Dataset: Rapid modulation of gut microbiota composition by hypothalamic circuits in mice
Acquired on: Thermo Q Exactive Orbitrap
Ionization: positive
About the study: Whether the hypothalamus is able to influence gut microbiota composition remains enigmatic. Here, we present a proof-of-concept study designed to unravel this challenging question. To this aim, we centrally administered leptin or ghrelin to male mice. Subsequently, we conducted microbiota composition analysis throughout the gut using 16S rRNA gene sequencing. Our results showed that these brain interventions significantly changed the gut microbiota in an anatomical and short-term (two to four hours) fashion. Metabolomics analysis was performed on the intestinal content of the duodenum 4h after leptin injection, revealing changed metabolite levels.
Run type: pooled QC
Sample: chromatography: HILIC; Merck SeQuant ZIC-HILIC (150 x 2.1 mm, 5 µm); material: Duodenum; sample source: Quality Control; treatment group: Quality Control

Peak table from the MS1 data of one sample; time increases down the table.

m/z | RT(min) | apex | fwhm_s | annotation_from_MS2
146.9803 | 7.18 | 1.6e6 | 32 |
232.1542 | 7.24 | 3.8e7 | 13 | CAR 4:0, C11H21NO4 [M+H]+
245.1857 | 7.24 | 4.5e6 | 13 |
117.1102 | 7.24 | 4.5e6 | 13 |
61.0399 | 7.24 | 1.6e6 | 81 |
497.1334 | 7.29 | 1.3e6 | 13 |
342.2383 | 7.29 | 1.0e6 | 16 |
128.1069 | 7.35 | 2.7e6 | 13 | C7H14NO+
123.0552 | 7.35 | 2.0e6 | 65 | Nicotinamide, C6H6N2O [M+H]+
60.0447 | 7.35 | 1.2e6 | 124 |
137.0458 | 7.40 | 4.7e7 | 10 |
269.0878 | 7.40 | 4.0e7 | 10 |
84.0574 | 7.40 | 1.1e6 | 26 |
187.1229 | 7.40 | 1.1e6 | 10 |
788.5432 | 7.45 | 2.0e6 | 19 | PS 36:2, C42H78NO10P [M+H]+
330.2382 | 7.45 | 1.4e6 | 13 |
265.1544 | 7.45 | 1.2e6 | 10 |
311.1597 | 7.51 | 2.5e6 | 13 |
318.2999 | 7.56 | 5.6e6 | 10 |
114.0913 | 7.56 | 2.9e6 | 13 | C6H12NO+
328.2226 | 7.56 | 1.4e6 | 16 |
549.3203 | 7.56 | 1.4e6 | 13 |
106.0685 | 7.62 | 6.3e6 | 13 | C4H12NS+
502.2924 | 7.62 | 1.4e6 | 10 |
466.3289 | 7.62 | 1.2e6 | 10 |
438.2974 | 7.67 | 2.2e6 | 10 |
158.1539 | 7.67 | 1.7e6 | 13 |
81.0448 | 7.72 | 1.8e7 | 13 | C4H5N2+
231.1701 | 7.72 | 9.8e6 | 19 |
144.9821 | 7.72 | 4.4e6 | 65 |
100.0756 | 7.72 | 3.3e6 | 55 |
161.1072 | 7.72 | 3.1e6 | 10 |
478.2925 | 7.72 | 2.3e6 | 16 |
318.1907 | 7.72 | 2.2e6 | 10 | CAR 8:1;O2, C15H27NO6 [M+H]+
130.0862 | 7.72 | 1.6e6 | 36 |
189.1233 | 7.72 | 1.3e6 | 13 | C8H17N2O3+
218.1385 | 7.78 | 2.6e7 | 13 |
482.3239 | 7.78 | 1.5e7 | 10 |
480.3082 | 7.78 | 3.3e6 | 10 | LPE 18:1, C23H46NO7P [M+H]+
156.1383 | 7.78 | 1.7e6 | 32 |
263.1421 | 7.78 | 1.6e6 | 10 | C11H23N2O3S+
316.2227 | 7.78 | 1.2e6 | 33 | C15H30N3O4+
454.2924 | 7.83 | 9.1e6 | 10 | LPE 16:0, C21H44NO7P [M+H]+
83.0603 | 7.89 | 1.4e8 | 52 |
229.1544 | 7.89 | 1.9e7 | 13 |
495.2963 | 7.89 | 2.3e6 | 13 | C28H39N4O4+
84.0573 | 7.89 | 1.2e6 | 43 |
160.1332 | 7.94 | 1.8e8 | 13 |
207.1127 | 7.94 | 2.4e7 | 13 | C11H15N2O2+
81.0447 | 7.94 | 1.8e7 | 46 | C4H5N2+
132.1019 | 7.94 | 2.6e6 | 71 | C6H14NO2+
182.9851 | 7.94 | 1.2e6 | 68 |
83.0578 | 7.94 | 1.0e6 | 55 |
173.1284 | 7.99 | 1.5e7 | 10 | C8H17N2O2+
114.0913 | 7.99 | 2.8e6 | 13 | C6H12NO+
493.2805 | 7.99 | 2.1e6 | 13 | C28H37N4O4+
834.5996 | 8.05 | 5.8e6 | 10 | PC 40:6, C48H84NO8P [M+H]+
180.1455 | 8.05 | 5.8e6 | 10 |
102.0913 | 8.05 | 1.9e6 | 33 |
810.6001 | 8.10 | 2.8e7 | 13 | PC 38:4, C46H84NO8P [M+H]+
806.5686 | 8.10 | 1.2e7 | 13 | PC 38:6, C46H80NO8P [M+H]+
808.5834 | 8.10 | 7.9e6 | 13 |
384.1145 | 8.10 | 1.8e6 | 13 | C14H18N5O8+
782.5695 | 8.16 | 6.6e7 | 10 |
780.5532 | 8.16 | 2.3e6 | 14 | PC 36:5, C44H78NO8P [M+H]+
786.6000 | 8.22 | 4.9e7 | 17 | PC 36:2, C44H84NO8P [M+H]+
756.5531 | 8.22 | 2.8e6 | 20 | PC 34:3, C42H78NO8P [M+H]+
758.5691 | 8.27 | 1.1e8 | 13 | PC 34:2, C42H80NO8P [M+H]+
772.5839 | 8.27 | 1.4e6 | 13 | C43H83NO8P+
302.2069 | 8.27 | 1.0e6 | 13 |
166.0861 | 8.33 | 2.8e8 | 10 | Phenylalanine, C9H11NO2 [M+H]+
176.1133 | 8.33 | 1.3e8 | 10 |
120.0807 | 8.33 | 4.4e7 | 10 | C8H10N+
84.0637 | 8.33 | 6.6e6 | 72 |
734.5682 | 8.33 | 3.4e6 | 13 |
204.1229 | 8.38 | 1.8e8 | 10 | Acetylcarnitine, C9H17NO4 [M+H]+
182.0305 | 8.44 | 1.1e6 | 10 | C5H12NO2S2+
105.1102 | 8.49 | 9.0e7 | 16 |
104.1033 | 8.49 | 1.4e7 | 13 |
104.1023 | 8.49 | 7.6e6 | 13 |
207.2071 | 8.49 | 6.4e6 | 13 |
104.0789 | 8.49 | 3.1e6 | 16 |
104.1005 | 8.49 | 1.8e6 | 13 |
83.0581 | 8.49 | 1.2e6 | 33 |
104.1069 | 8.54 | 1.6e9 | 13 |
105.1039 | 8.54 | 6.2e6 | 19 |
60.0810 | 8.54 | 3.5e6 | 23 |
132.0968 | 8.54 | 2.5e6 | 23 |
243.1833 | 8.54 | 1.3e6 | 13 |
132.0949 | 8.54 | 1.1e6 | 10 |
132.1018 | 8.60 | 3.9e8 | 13 |
139.1189 | 8.60 | 1.4e8 | 10 |
114.0661 | 8.60 | 5.9e7 | 10 |
133.1051 | 8.60 | 2.5e7 | 10 |
86.0964 | 8.60 | 9.9e6 | 13 |
104.0775 | 8.60 | 2.4e6 | 19 |
373.2441 | 8.60 | 1.5e6 | 13 |
159.1126 | 8.65 | 5.9e6 | 13 | C7H15N2O2+
165.1264 | 8.65 | 2.5e6 | 13 |
144.9821 | 8.65 | 1.7e6 | 32 |
130.0863 | 8.76 | 8.3e6 | 23 | C6H12NO2+
203.1389 | 8.76 | 4.2e6 | 13 |
148.1331 | 8.76 | 2.0e6 | 13 |
229.1544 | 8.76 | 1.6e6 | 19 |
139.1190 | 8.81 | 1.6e8 | 13 |
83.0604 | 8.81 | 1.1e8 | 32 |
703.5744 | 8.81 | 3.3e7 | 13 |
92.1102 | 8.81 | 4.8e6 | 13 |
689.5587 | 8.81 | 2.7e6 | 13 |
262.1646 | 8.81 | 1.6e6 | 13 | CAR 5:0;O, C12H23NO5 [M+H]+
146.1175 | 8.86 | 5.7e7 | 13 | C7H16NO2+
205.0971 | 8.86 | 4.3e7 | 10 | Tryptophan, C11H12N2O2 [M+H]+
188.0705 | 8.86 | 1.0e7 | 10 |
141.0658 | 8.86 | 9.7e6 | 16 |
95.0603 | 8.86 | 8.7e6 | 107 | C5H7N2+
160.1331 | 8.86 | 3.7e6 | 13 |
100.0757 | 8.86 | 2.5e6 | 26 |
123.0552 | 8.86 | 2.2e6 | 23 |
520.3396 | 8.92 | 9.8e6 | 16 | LPC 18:2, C26H50NO7P [M+H]+
284.0986 | 8.92 | 3.9e6 | 10 | C10H14N5O5+
116.1070 | 8.97 | 1.7e6 | 13 | C6H14NO+
524.3709 | 9.03 | 2.0e7 | 13 |
522.3556 | 9.03 | 3.9e6 | 13 |
613.2817 | 9.03 | 3.8e6 | 10 |
496.3398 | 9.08 | 1.5e8 | 10 | LPC 16:0, C24H50NO7P [M+H]+
90.0913 | 9.08 | 6.2e6 | 13 |
518.3231 | 9.08 | 1.1e6 | 10 |
83.0604 | 9.14 | 1.0e8 | 20 |
494.3239 | 9.14 | 4.5e6 | 10 |
103.0866 | 9.14 | 2.1e6 | 13 |
233.1493 | 9.14 | 1.9e6 | 13 |
156.0720 | 9.19 | 9.7e7 | 13 |
150.0584 | 9.19 | 8.2e7 | 13 | Methionine, C5H11NO2S [M+H]+
81.0448 | 9.19 | 2.0e7 | 23 | C4H5N2+
95.0603 | 9.19 | 7.8e6 | 19 | C5H7N2+
138.0485 | 9.19 | 6.5e6 | 13 |
133.0317 | 9.19 | 6.2e6 | 13 | C5H9O2S+
155.0687 | 9.19 | 4.6e6 | 13 |
158.0678 | 9.19 | 4.2e6 | 13 |
162.0759 | 9.19 | 2.7e6 | 13 | Glutamic acid gamma methyl ester, C6H11NO4 [M+H]+
144.9821 | 9.19 | 1.7e6 | 16 |
383.2284 | 9.19 | 1.6e6 | 13 | C18H31N4O5+
109.0633 | 9.19 | 1.1e6 | 13 |
267.1336 | 9.25 | 1.3e6 | 13 | C13H19N2O4+
482.3601 | 9.25 | 1.2e6 | 10 |
163.0534 | 9.25 | 1.0e6 | 10 | C5H11N2O2S+
244.0926 | 9.30 | 1.1e7 | 10 |
112.0505 | 9.30 | 4.4e6 | 13 | Cytosine, C4H5N3O [M+H]+
114.0913 | 9.35 | 1.1e6 | 23 | C6H12NO+
104.1069 | 9.41 | 7.7e6 | 19 |
143.1179 | 9.41 | 3.8e6 | 10 | C7H15N2O+
261.1442 | 9.41 | 1.5e6 | 16 | C11H21N2O5+
318.2020 | 9.41 | 1.4e6 | 13 |
126.0913 | 9.41 | 1.0e6 | 10 | C7H12NO+
189.1232 | 9.46 | 7.7e6 | 16 |
120.1018 | 9.46 | 7.3e6 | 16 |
375.2232 | 9.46 | 1.0e6 | 13 |
82.0481 | 9.46 | 9.9e5 | 49 |
146.0923 | 9.52 | 4.5e7 | 10 | 4-guanidinobutanoic acid, C5H11N3O2 [M+H]+
137.0709 | 9.52 | 1.2e7 | 13 | 1-Methylnicotinamide, C7H9N2O [M]+
248.1489 | 9.52 | 1.0e7 | 16 | CAR 4:0;O, C11H21NO5 [M+H]+
95.0603 | 9.52 | 8.4e6 | 23 | C5H7N2+
223.1075 | 9.52 | 2.8e6 | 16 |
144.9821 | 9.52 | 2.0e6 | 29 |
86.0963 | 9.52 | 1.4e6 | 36 |
233.1493 | 9.52 | 1.4e6 | 13 |
182.9850 | 9.52 | 1.0e6 | 74 |
132.1019 | 9.57 | 5.9e7 | 39 | C6H14NO2+
139.1190 | 9.57 | 2.6e7 | 39 |
72.0808 | 9.57 | 8.2e6 | 10 |
114.0662 | 9.57 | 4.4e6 | 55 |
148.0966 | 9.57 | 2.4e6 | 13 |
161.0919 | 9.57 | 2.1e6 | 13 |
138.1157 | 9.57 | 1.3e6 | 39 |
145.1335 | 9.57 | 1.3e6 | 13 |
118.0862 | 9.62 | 3.0e8 | 13 |
124.1000 | 9.62 | 1.5e8 | 13 |
119.0896 | 9.62 | 1.7e7 | 13 |
72.0808 | 9.62 | 1.5e7 | 10 |
123.0966 | 9.62 | 6.6e6 | 13 |
77.0912 | 9.62 | 5.6e6 | 13 |
101.0597 | 9.62 | 3.3e6 | 10 | C5H9O2+
100.0756 | 9.62 | 3.0e6 | 61 | C5H10NO+
123.1029 | 9.62 | 1.1e6 | 13 |
83.0603 | 9.68 | 8.1e7 | 16 |
177.1022 | 9.68 | 6.3e7 | 10 |
160.0756 | 9.68 | 4.2e7 | 10 |
260.1601 | 9.73 | 4.3e6 | 13 | C11H22N3O4+
345.2128 | 9.73 | 2.3e6 | 13 |
316.1863 | 9.73 | 1.6e6 | 13 |
246.1445 | 9.73 | 1.6e6 | 10 |
184.0637 | 9.73 | 1.4e6 | 10 | C5H14NO4S+
253.1179 | 9.78 | 2.2e6 | 13 | C12H17N2O4+
142.1225 | 9.78 | 2.2e6 | 10 |
279.1336 | 9.78 | 1.5e6 | 10 | C14H19N2O4+
221.0952 | 9.78 | 1.3e6 | 13 | C8H17N2O3S+
147.0763 | 9.78 | 1.2e6 | 13 |
189.1232 | 9.84 | 8.5e6 | 13 | C8H17N2O3+
219.1337 | 9.84 | 3.7e6 | 16 | Serylleucine, C9H18N2O4 [M+H]+
157.0971 | 9.84 | 2.9e6 | 13 | C7H13N2O2+
294.1444 | 9.84 | 1.1e6 | 10 |
182.0812 | 9.89 | 1.1e8 | 10 | Tyrosine, C9H11NO3 [M+H]+
192.1082 | 9.89 | 5.2e7 | 10 |
131.0815 | 9.89 | 2.4e7 | 13 | C5H11N2O2+
76.0757 | 9.89 | 1.1e7 | 13 |
136.0756 | 9.89 | 9.5e6 | 10 | C8H10NO+
165.0546 | 9.89 | 7.9e6 | 10 |
145.0995 | 9.89 | 4.0e6 | 10 |
135.0885 | 9.89 | 2.2e6 | 13 |
120.0807 | 9.89 | 1.7e6 | 48 | C8H10N+
83.0603 | 9.95 | 9.1e7 | 54 |
81.0448 | 9.95 | 2.2e7 | 55 |
166.0861 | 9.95 | 9.6e6 | 77 | Phenylalanine, C9H11NO2 [M+H]+
95.0603 | 9.95 | 9.1e6 | 29 | C5H7N2+
141.1133 | 9.95 | 6.2e6 | 19 |
176.1134 | 9.95 | 4.0e6 | 77 |
191.1049 | 9.95 | 3.9e6 | 10 |
90.0549 | 9.95 | 1.4e6 | 116 |
84.0637 | 10.00 | 4.2e6 | 16 |
64.0159 | 10.00 | 1.9e6 | 23 |
118.0862 | 10.05 | 1.1e9 | 13 |
119.0895 | 10.05 | 6.5e7 | 13 |
235.1650 | 10.05 | 5.7e7 | 13 |
138.0548 | 10.05 | 1.6e7 | 16 | C7H8NO2+
144.1018 | 10.05 | 4.2e6 | 16 |
140.0680 | 10.05 | 3.0e6 | 13 |
118.0816 | 10.10 | 5.8e6 | 16 |
131.1178 | 10.10 | 2.6e6 | 9 | N-acetylputrescine, C6H14N2O [M+H]+
216.0978 | 10.10 | 1.8e6 | 9 | C8H14N3O4+
84.0637 | 10.16 | 3.9e6 | 41 |
122.0843 | 10.21 | 2.3e8 | 13 |
116.0707 | 10.21 | 1.7e8 | 13 | C5H10NO2+
121.0810 | 10.21 | 8.0e6 | 13 |
70.0652 | 10.21 | 4.9e6 | 13 |
100.0757 | 10.21 | 1.9e6 | 13 |
60.0559 | 10.21 | 1.7e6 | 13 |
104.0701 | 10.21 | 1.6e6 | 13 |
161.0919 | 10.21 | 1.4e6 | 13 |
132.0767 | 10.26 | 4.0e6 | 13 |
139.1190 | 10.32 | 8.3e6 | 19 |
141.1134 | 10.32 | 6.8e6 | 45 | C6H13N4+
150.0583 | 10.32 | 4.1e6 | 29 | Methionine, C5H11NO2S [M+H]+
87.0440 | 10.37 | 4.2e6 | 13 |
86.0600 | 10.37 | 2.4e6 | 13 | C4H8NO+
79.9897 | 10.37 | 2.1e6 | 13 |
105.0739 | 10.37 | 2.1e6 | 13 |
74.0964 | 10.37 | 1.7e6 | 87 |
114.0663 | 10.42 | 5.6e6 | 35 | C4H8N3O+
255.0972 | 10.42 | 4.0e6 | 10 | Nicotinamide riboside, C11H15N2O5 [M]+
122.0270 | 10.42 | 2.1e6 | 10 |
123.0552 | 10.42 | 2.1e6 | 13 |
90.0913 | 10.42 | 1.3e6 | 19 |
368.0939 | 10.48 | 1.6e6 | 13 |
79.9897 | 10.53 | 2.6e6 | 13 |
126.0549 | 10.53 | 1.8e6 | 13 |
120.0807 | 10.53 | 1.3e6 | 45 | C8H10N+
146.0812 | 10.53 | 1.1e6 | 29 | C6H12NO3+
130.1590 | 10.53 | 1.0e6 | 139 |
162.1125 | 10.58 | 5.6e8 | 16 | C7H16NO3+
81.0448 | 10.58 | 2.3e7 | 38 | C4H5N2+
95.0603 | 10.58 | 8.9e6 | 48 | C5H7N2+
64.0160 | 10.58 | 5.3e6 | 22 |
163.1097 | 10.58 | 2.0e6 | 16 |
74.0964 | 10.58 | 1.8e6 | 42 |
137.0458 | 10.58 | 1.0e6 | 35 |
105.0423 | 10.64 | 3.5e6 | 26 |
127.1229 | 10.64 | 1.2e6 | 19 | C7H15N2+
83.0603 | 10.69 | 7.9e7 | 32 |
81.0447 | 10.74 | 1.7e7 | 19 |
117.0658 | 10.74 | 4.3e6 | 13 |
187.1076 | 10.74 | 3.6e6 | 13 | C8H15N2O3+
63.0636 | 10.74 | 9.9e5 | 13 |
84.9112 | 10.80 | 6.6e6 | 13 |
125.9378 | 10.80 | 5.7e6 | 13 |
127.9351 | 10.80 | 2.5e6 | 13 |
132.1019 | 10.85 | 1.1e7 | 13 |
200.0682 | 10.85 | 1.6e6 | 13 |
144.9821 | 10.85 | 1.4e6 | 13 |
130.1591 | 10.85 | 1.0e6 | 128 |
79.9897 | 10.90 | 1.4e8 | 10 |
122.9245 | 10.90 | 1.7e7 | 13 |
206.8858 | 10.90 | 4.0e6 | 13 |
124.9226 | 10.90 | 2.5e6 | 13 |
290.8468 | 10.90 | 1.8e6 | 10 |
285.8947 | 10.90 | 1.4e6 | 10 |
126.0220 | 10.96 | 1.2e8 | 13 |
79.9898 | 10.96 | 8.4e7 | 13 |
201.9336 | 10.96 | 6.7e6 | 10 |
167.0484 | 10.96 | 2.8e6 | 13 | C4H11N2O3S+
104.0706 | 10.96 | 1.2e6 | 35 | C4H10NO2+
81.0449 | 11.07 | 1.5e7 | 16 | C4H5N2+
229.1545 | 11.07 | 1.6e6 | 29 | C11H21N2O3+
132.0655 | 11.07 | 1.1e6 | 10 |
94.0619 | 11.12 | 1.4e7 | 13 |
217.1294 | 11.12 | 9.8e6 | 10 |
139.1190 | 11.12 | 3.5e6 | 19 |
64.0160 | 11.12 | 2.9e6 | 19 |
148.0967 | 11.12 | 1.0e6 | 19 | C6H14NO3+
120.0655 | 11.17 | 2.4e7 | 22 |
81.0448 | 11.17 | 2.1e7 | 19 | C4H5N2+
125.0760 | 11.17 | 1.8e7 | 22 |
95.0603 | 11.17 | 7.9e6 | 22 | C5H7N2+
91.0582 | 11.17 | 6.6e6 | 13 |
122.0844 | 11.17 | 5.4e6 | 45 |
116.0706 | 11.17 | 5.1e6 | 38 | C5H10NO2+
217.1544 | 11.17 | 1.0e6 | 10 |
90.0550 | 11.23 | 3.1e8 | 16 |
74.0601 | 11.23 | 1.4e6 | 16 |
170.0324 | 11.23 | 1.3e6 | 13 |
91.0520 | 11.23 | 1.2e6 | 16 |
132.0767 | 11.28 | 9.5e8 | 13 |
263.1459 | 11.28 | 5.2e7 | 13 | C8H19N6O4+
133.0800 | 11.28 | 4.2e7 | 13 |
133.0737 | 11.28 | 1.0e7 | 9 |
154.0586 | 11.33 | 5.6e6 | 16 |
79.9897 | 11.33 | 1.3e6 | 9 |
114.0662 | 11.38 | 1.7e7 | 13 |
139.1190 | 11.38 | 3.6e6 | 29 |
84.0637 | 11.38 | 3.4e6 | 45 |
74.0965 | 11.38 | 2.1e6 | 48 |
90.0913 | 11.38 | 1.5e6 | 26 |
144.9821 | 11.38 | 1.5e6 | 35 |
136.0479 | 11.38 | 1.0e6 | 22 |
105.0424 | 11.44 | 5.3e6 | 26 |
110.0271 | 11.44 | 5.0e6 | 16 | C2H8NO2S+
161.0920 | 11.44 | 1.8e6 | 13 | C6H13N2O3+
148.0605 | 11.54 | 4.4e7 | 13 | C5H9NO4 [M+H]+
154.0742 | 11.54 | 8.3e6 | 13 |
130.0500 | 11.54 | 3.3e6 | 13 |
74.0601 | 11.54 | 1.1e6 | 45 |
308.0909 | 11.60 | 2.1e7 | 13 |
81.0448 | 11.60 | 1.8e7 | 13 |
129.0659 | 11.60 | 3.1e6 | 10 | C5H9N2O2+
330.0727 | 11.60 | 1.7e6 | 16 |
100.0757 | 11.60 | 1.3e6 | 23 | C5H10NO+
83.0604 | 11.65 | 5.7e7 | 26 |
132.1019 | 11.65 | 6.8e6 | 26 | C6H14NO2+
141.1134 | 11.65 | 1.5e6 | 23 |
265.1115 | 11.65 | 1.1e6 | 23 | Thiamine, C12H17N4OS [M]+
348.0700 | 11.65 | 1.0e6 | 13 | adenosine 5'-monophosphate, C10H14N5O7P [M+H]+
124.1001 | 11.71 | 1.4e6 | 84 |
64.0160 | 11.76 | 6.5e7 | 13 |
139.1190 | 11.76 | 2.4e6 | 32 |
566.8889 | 11.76 | 1.0e6 | 10 |
64.0160 | 11.81 | 7.2e7 | 16 |
105.0424 | 11.81 | 6.0e7 | 13 |
90.9767 | 11.81 | 3.5e7 | 13 |
158.9641 | 11.81 | 3.2e7 | 13 |
226.9513 | 11.81 | 2.4e7 | 13 |
132.0032 | 11.81 | 1.1e7 | 13 |
294.9387 | 11.81 | 8.3e6 | 13 |
76.0392 | 11.81 | 5.2e6 | 13 |
362.9260 | 11.81 | 4.9e6 | 13 |
430.9136 | 11.81 | 2.7e6 | 13 |
191.0402 | 11.81 | 2.1e6 | 10 |
498.9013 | 11.81 | 1.6e6 | 10 |
104.1070 | 11.81 | 1.5e6 | 13 | C5H14NO [M]+
147.0764 | 11.87 | 6.2e6 | 13 | C5H10N2O3 [M+H]+
120.0032 | 11.87 | 1.6e6 | 13 |
136.0481 | 11.87 | 1.4e6 | 51 |
114.0662 | 11.92 | 3.3e7 | 267 | C4H8N3O+
76.0394 | 11.92 | 3.0e7 | 13 |
133.0607 | 12.03 | 9.2e6 | 13 |
177.0246 | 12.03 | 1.2e6 | 13 |
83.0604 | 12.08 | 5.4e7 | 23 |
95.0604 | 12.08 | 7.3e6 | 23 | C5H7N2+
106.0499 | 12.08 | 7.0e6 | 13 |
110.0570 | 12.08 | 4.5e6 | 13 |
115.0695 | 12.08 | 1.4e6 | 113 |
81.0448 | 12.13 | 1.9e7 | 13 |
134.0447 | 12.13 | 2.5e6 | 16 | C4H7NO4 [M+H]+
139.0552 | 12.13 | 2.1e6 | 13 |
74.0965 | 12.13 | 1.7e6 | 35 |
100.0757 | 12.13 | 1.5e6 | 29 |
141.1134 | 12.13 | 1.3e6 | 42 |
84.0637 | 12.29 | 3.0e6 | 13 |
361.1826 | 12.29 | 1.2e6 | 13 | C13H25N6O6+
81.0448 | 12.40 | 1.9e7 | 48 | C4H5N2+
83.0604 | 12.46 | 5.7e7 | 22 |
132.1019 | 12.46 | 6.2e6 | 42 |
139.1190 | 12.46 | 2.4e6 | 65 |
176.1030 | 12.62 | 4.5e6 | 13 | Citrulline, C6H13N3O3 [M+H]+
198.0849 | 12.62 | 2.1e6 | 13 |
74.0965 | 12.67 | 2.0e6 | 32 |
216.0631 | 12.72 | 1.4e7 | 13 |
238.0449 | 12.72 | 1.9e6 | 16 |
303.1448 | 12.99 | 1.5e6 | 13 |
83.0604 | 13.16 | 4.9e7 | 16 |
144.9821 | 13.16 | 1.6e6 | 158 |
141.1134 | 13.16 | 1.1e6 | 45 |
269.1606 | 13.32 | 3.0e6 | 13 |
100.0757 | 13.37 | 2.5e6 | 132 | C5H10NO+
81.0448 | 13.42 | 1.8e7 | 23 |
90.0549 | 13.42 | 1.8e7 | 16 |
132.1019 | 13.42 | 6.9e6 | 103 |
116.0706 | 13.42 | 3.1e6 | 116 |
94.0620 | 13.42 | 1.7e6 | 13 |
258.1100 | 13.48 | 2.6e8 | 13 |
83.0603 | 13.48 | 7.9e7 | 23 |
515.2126 | 13.48 | 1.6e7 | 13 | C16H41N2O12P2+
